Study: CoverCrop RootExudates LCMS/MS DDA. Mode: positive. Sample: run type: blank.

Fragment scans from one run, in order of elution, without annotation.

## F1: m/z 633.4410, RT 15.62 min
126.0994:100 461.3809:85 607.3773:85 226.9477:79 536.5608:79 589.5714:73 169.0873:67 589.2222:64 349.1292:61 596.3099:61 396.0437:58 131.0690:55 534.4366:55

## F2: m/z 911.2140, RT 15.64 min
911.2253:100 823.6307:12 357.0685:11 708.4760:10 249.1674:7 873.7316:7 894.4256:7 764.0172:6 124.0835:6 754.5435:6 369.3668:6 641.2501:6 231.0729:5 247.1617:5 248.1684:5 719.6365:5 895.2764:5

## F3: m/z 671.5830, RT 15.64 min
671.5906:100 133.0885:12 245.0882:11 639.3199:11 658.9249:8 230.9655:8 467.3033:7 583.3889:7 459.4437:6 627.6041:6 438.2481:5 349.2077:5 541.4788:5 583.5725:5

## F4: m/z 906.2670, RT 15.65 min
355.0706:100 430.0851:36 429.0995:35 221.0832:33 281.0486:33 355.0913:25 341.0212:24 503.1023:22 356.0803:22 658.4778:20 429.0697:19 295.0983:18 724.9410:15 459.3498:12 476.0143:12 281.0630:11 578.0842:11 267.0106:10 449.4547:10 713.7045:10 430.1117:10 652.1199:10 866.2242:10 297.0816:9 890.5400:9 222.0826:9 282.0504:9 465.1454:9 503.1152:9 860.6854:9

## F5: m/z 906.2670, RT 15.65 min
429.0938:100 430.0889:46 355.0672:28 906.2774:18 341.0141:15 356.0619:15 356.0966:14 577.1249:13 355.0891:13 503.1111:12 725.5125:10 356.0791:9 221.0818:9 281.0648:8 845.7288:7 341.0366:7 221.0905:6 343.0160:6 369.1238:6 709.2158:6 371.1057:5 281.0504:5 490.0646:5 736.8715:5 245.0400:5 295.1029:5 861.0598:5 462.4378:5 626.4931:5 688.5555:5 706.5358:5 863.6915:4 342.2233:4 890.2266:4

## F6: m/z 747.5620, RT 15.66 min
409.1165:100 605.9095:77 713.4874:71 643.6584:48 441.9708:40 207.0622:38 579.3600:38 633.4032:38 687.6151:38 391.2578:37 747.5518:37 716.2594:35

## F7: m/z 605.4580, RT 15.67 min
383.3226:100 461.3630:65 495.2465:58 551.3420:55 235.1382:51 347.2278:51 583.2874:51 405.2895:42 405.3063:37 199.1714:34 137.1316:32 384.2998:32 440.3792:32 462.3622:32 439.2072:31 433.3190:29 254.1127:28 283.0479:28 285.1491:28 301.1709:28 315.1559:28 406.3102:28 588.3270:28

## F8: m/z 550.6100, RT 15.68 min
210.1493:100 495.2829:22 128.0715:22 495.2673:20 477.3098:20 439.2080:19 298.3559:14 496.2487:12 383.1842:12 236.0015:11 110.0574:10 156.1002:10 273.1584:10 316.2053:9

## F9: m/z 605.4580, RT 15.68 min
405.3049:100 461.3727:97 383.3232:90 203.0341:83 405.2838:71 316.1932:62 492.2567:62 435.9194:60 406.2955:57 461.3439:55 451.2259:52 551.3323:50 219.0642:48 324.1537:48 370.9997:48 421.3576:48 437.2214:48 461.3911:48 547.8192:48 449.3723:45 322.2637:43 419.1007:43 522.9642:43 547.7815:43

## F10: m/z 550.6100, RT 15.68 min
210.1495:100 495.2707:19 137.1351:16 211.1393:14 124.0777:13 102.0468:11 351.2113:9 383.1293:9 406.4822:8 111.0438:8 219.0905:8 444.2059:8

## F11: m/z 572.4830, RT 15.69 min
305.1286:100 223.0064:85 353.0440:79 375.2224:76

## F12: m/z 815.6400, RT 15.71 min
732.5008:100 755.5436:85 265.1905:76 701.2148:44 600.9520:42 108.0856:41 682.4460:41 755.6910:41 793.9210:41 327.0640:34 281.0572:32 731.9703:32 474.3958:31

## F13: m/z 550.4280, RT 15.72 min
210.1474:100 100.0736:22 439.1960:20 210.1602:19 211.1482:19 128.0738:16 101.0890:9 182.1428:8 495.2657:8 383.1394:7 533.5381:7 272.1172:7 295.9799:6 247.0914:6 330.0680:6 550.4274:6 211.1605:6 100.0693:6 182.1629:5 411.4126:5 516.2391:5

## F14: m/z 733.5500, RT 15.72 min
733.5533:100 677.4335:11 512.0021:9 589.0322:8 688.4507:7 652.9474:6 578.4319:6 693.5490:6 268.9462:5 336.2117:4 415.1906:4 273.2527:4 305.1321:4 450.3127:4 550.9561:4 579.3592:4 650.9194:4

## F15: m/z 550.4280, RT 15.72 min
210.1502:100 210.1571:47 83.0866:33 128.0735:25 495.2648:19 183.1575:19 414.9807:17 370.9942:16 259.0690:15 298.3594:14 82.0748:13 374.2787:12 383.1775:10 100.0800:10 439.1951:10 203.0597:9 262.0601:9 383.1267:9

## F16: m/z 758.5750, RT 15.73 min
562.3715:100 672.6228:90 387.2911:82 283.2990:73 504.1311:71 584.3059:66 429.0834:65 431.0955:55 219.0656:45 429.1002:42 281.0511:40 372.1015:40 429.0685:39 341.0196:34 385.2307:34 626.5350:34 216.9593:32 504.3065:32 546.3718:32 658.5796:32 355.0807:31 601.5599:31 462.9593:29 487.7744:29 496.3247:29 503.1029:29 629.0879:29

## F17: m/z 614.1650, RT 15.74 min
358.0720:100 357.0558:67 283.0466:55 359.0875:37 270.0005:29 134.0907:28 268.9945:28 573.5782:28 403.9903:27 147.0701:23 177.1046:23 335.2201:23 355.0710:23 357.0720:23 289.1026:22 581.1367:22 133.0864:21 222.0826:21 223.0757:21

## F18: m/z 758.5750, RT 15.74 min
758.5809:100 430.1122:14 291.2510:12 282.0674:9 695.6293:8 753.4523:7 250.1405:7 369.3674:7 503.1267:7 281.0538:7 732.4710:6 418.3463:6 527.9885:6 597.2742:5 342.0151:5 431.7845:5 503.0955:5 684.5829:5 207.0265:4 250.1298:4 431.0664:4 458.2231:4 546.8497:4 677.9698:4

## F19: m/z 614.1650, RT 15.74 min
357.0637:100 359.0579:78 358.1082:68 357.0813:60 358.0620:56 281.0513:43 336.3271:42 415.2625:40 283.0527:36 416.2459:33 224.0950:31 394.0493:29 417.0380:29 533.3608:26 178.1162:23 214.0692:23 284.0458:23 419.0350:23 133.0915:22 358.0845:22 391.2164:22 431.2934:22 532.9579:22 415.2497:21 356.0799:21 580.1163:21 147.0588:20 219.0198:20 355.0717:20 418.0319:20 586.6046:20

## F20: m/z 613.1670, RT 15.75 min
356.0776:100 358.0687:62 357.0648:58 358.0849:36 223.0835:30 222.0843:29 357.0824:25 403.9872:24 359.0733:23 283.0592:21 355.0756:20 281.0545:16 355.0572:15 400.9856:13 222.0960:13 221.0957:12 359.0863:12 177.1043:11 418.0604:10 402.9768:9 283.0435:8 415.2420:8 373.1029:7 177.1154:6 328.9680:6 492.0466:6 266.9915:6 147.0715:5 207.0316:5 267.9968:5 419.0230:5 427.0576:5 344.0221:5 432.0962:5 493.0475:5 147.0647:5

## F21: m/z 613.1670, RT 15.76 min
358.0701:100 357.0688:95 356.0779:58 356.0660:39 359.0740:25 221.0824:21 355.0782:18 222.0853:15 283.0632:11 148.0666:10 355.0657:10 572.5751:9 418.0434:9 269.0030:8 374.1106:8 613.1611:8 149.0620:7 341.0408:7 373.1051:7 403.9874:6 147.0617:6 284.0524:6 416.0452:6 224.0846:6 177.1003:6 283.0536:5 418.0273:5 286.0146:5 323.1928:4 340.0396:4 363.2137:4 374.0304:4 404.9889:4 415.0364:4 595.6025:4

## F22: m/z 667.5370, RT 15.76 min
659.6626:100 288.0182:74 418.2011:57 60.0188:47 373.1267:47 481.1540:47 585.9711:47 436.0639:45 622.3687:42 627.3681:42 261.1786:40 283.2669:40 452.0436:36 186.0661:34 315.9989:34 441.1752:34 627.5594:34

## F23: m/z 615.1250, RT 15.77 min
358.0800:100 405.9982:77 357.0694:66 360.0705:51 358.0569:49 419.0504:38 526.6992:36 223.0859:34 328.9710:32 171.1197:31 133.0927:27 222.0835:26 343.0349:23 552.3740:22 269.9886:22 315.1227:21 359.0672:20 492.8883:19 569.4624:18 284.0502:17 519.9381:17 106.9685:16 283.0638:15 359.0548:15 579.2146:15 197.2302:14 282.0435:14 358.0463:14 373.0852:14 471.0503:14 479.0921:14 498.3807:14 603.1780:14

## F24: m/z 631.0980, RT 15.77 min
538.9780:100 590.5767:89 276.0386:73 400.7723:68 393.1430:61 504.3230:57 353.1467:52 291.8726:50 479.0954:50 111.9807:48 360.0169:48 589.9473:48 619.1774:45 526.3489:43 548.9536:43

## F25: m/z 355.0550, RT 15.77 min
229.1586:100 250.9794:48 291.0467:42 268.0011:35 219.1606:24 87.0397:23 74.0459:22 229.7645:21 263.0081:20 271.1945:19 267.0052:17 315.0849:17 212.1068:16 237.1038:15

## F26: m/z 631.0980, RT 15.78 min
629.2542:100 376.0302:97 184.9872:82 291.1196:82 380.7431:76 200.9205:56 175.9555:53 572.5045:53

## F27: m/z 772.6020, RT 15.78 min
772.6074:100 515.4532:3 531.0864:3 544.9653:2 568.5759:2 281.1342:2 733.5277:2 89.0581:2 355.1228:2 301.0725:2 369.3889:2 417.2302:2 588.5584:2 637.5332:2 371.2308:2 544.3921:2 572.3552:2 658.1714:2 661.0510:2 291.1236:2 400.0559:2 525.6624:1 551.8942:1 759.4293:1

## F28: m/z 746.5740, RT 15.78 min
712.6774:100 687.6230:67 334.0302:56 424.7150:44 490.3400:44 684.5723:44 706.5392:44 196.0863:40 235.1512:40 263.0533:40 547.3480:40 591.3559:38 683.6050:38 689.3336:38 533.9136:36 229.1382:33

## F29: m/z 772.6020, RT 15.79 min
772.6121:100 772.5925:39 546.8400:5 604.1569:5 110.0942:4 689.5361:4 138.0956:3 467.7956:3 278.1797:2 754.7231:2 100.1111:2 587.1146:2 690.9892:2 699.6376:2 713.5328:2 638.9962:2

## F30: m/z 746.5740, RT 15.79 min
228.1707:100 339.3133:77 530.4623:68 290.9773:59 464.1226:59 133.0860:55 349.2004:55 490.3504:52 700.5905:52 590.7825:48 645.5095:45 412.2858:43 584.0748:43 636.2388:43 196.0996:42 196.0902:41 338.9959:41

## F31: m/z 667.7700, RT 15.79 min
224.9707:100 632.9344:100 218.9793:71 623.3505:71 491.0573:68 497.1742:68

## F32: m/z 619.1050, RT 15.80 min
261.1527:100 346.9406:71 133.9916:67 422.0605:67 219.0256:62 269.9672:50 531.1563:48 255.2434:45 283.2737:45 255.2313:43 397.2849:43

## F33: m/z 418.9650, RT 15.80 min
400.9852:100 401.9866:43 149.0270:33 401.0038:21 402.0048:14 149.0161:6 386.9388:6 277.1191:4

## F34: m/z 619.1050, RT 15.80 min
97.0698:100 329.0694:89 296.7542:66 239.1597:63 406.2773:58 457.2280:58 59.0464:55 546.3724:55 255.2319:53 538.9613:53 578.4638:53 287.1217:47 553.0997:47 604.3847:47

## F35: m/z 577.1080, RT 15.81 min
221.0836:100 355.0725:75 281.0515:51 400.9813:35 147.0760:22 355.0605:17 282.0594:14 401.9863:12 267.9928:11 195.1247:11 281.0779:11 347.2456:10 222.0804:10 326.9689:10 267.0025:10 245.1158:9 401.0061:9 550.3768:8 504.4423:8 415.0347:7 327.9660:7 64.9786:7 114.1001:7 174.9756:7 208.0369:7 248.9940:7 413.0499:7 341.0267:6 354.3279:6 508.9678:6 221.1125:6 223.8591:6 283.9643:6 374.9442:6 207.0392:6 340.0377:6

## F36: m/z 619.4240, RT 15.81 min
399.1765:100 390.2218:93 555.3771:93 425.2436:87 447.2527:87 195.1203:83 230.0411:83 356.0813:83 305.1859:80 133.0888:77 159.1425:67 451.2675:67 531.3450:67 527.2585:60

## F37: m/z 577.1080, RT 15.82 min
281.0570:100 355.0735:87 221.0818:67 400.9783:38 400.9984:35 222.0924:26 356.0715:21 415.0452:21 267.0043:21 147.0627:15 401.9910:12 415.0243:11 282.0591:9 340.0333:9 509.2223:9 345.0626:8 73.0509:7 148.0711:7 326.3116:7 149.1330:7 295.0981:7 341.0129:6 395.1169:6 326.9677:6 421.3122:5 489.0371:5 549.2747:5 295.0875:5 327.9742:5 415.2725:5

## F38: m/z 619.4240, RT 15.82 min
619.4172:100 437.2926:23 261.1480:21 335.0020:21 347.9934:17 284.2767:17 101.0622:16 508.4718:15 477.4619:13 175.1333:12 132.9833:12 178.8158:12 217.1454:12 355.0689:12 405.9868:12 412.4921:11 461.2848:11 557.4291:11 590.3299:11

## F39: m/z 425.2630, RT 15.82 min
384.9577:100 385.9603:17 385.9389:10 253.0807:7 383.9665:6 380.2525:6 397.2316:6 377.2231:5 358.1509:5 277.0569:5 295.0677:4

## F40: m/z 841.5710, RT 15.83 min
841.5697:100 756.5387:45 527.8298:20 507.3600:19 812.5518:19 719.7766:16 813.0576:14 660.4909:14 592.4908:12 770.4753:12 795.6723:12 286.8560:12 757.9341:12 781.6200:12
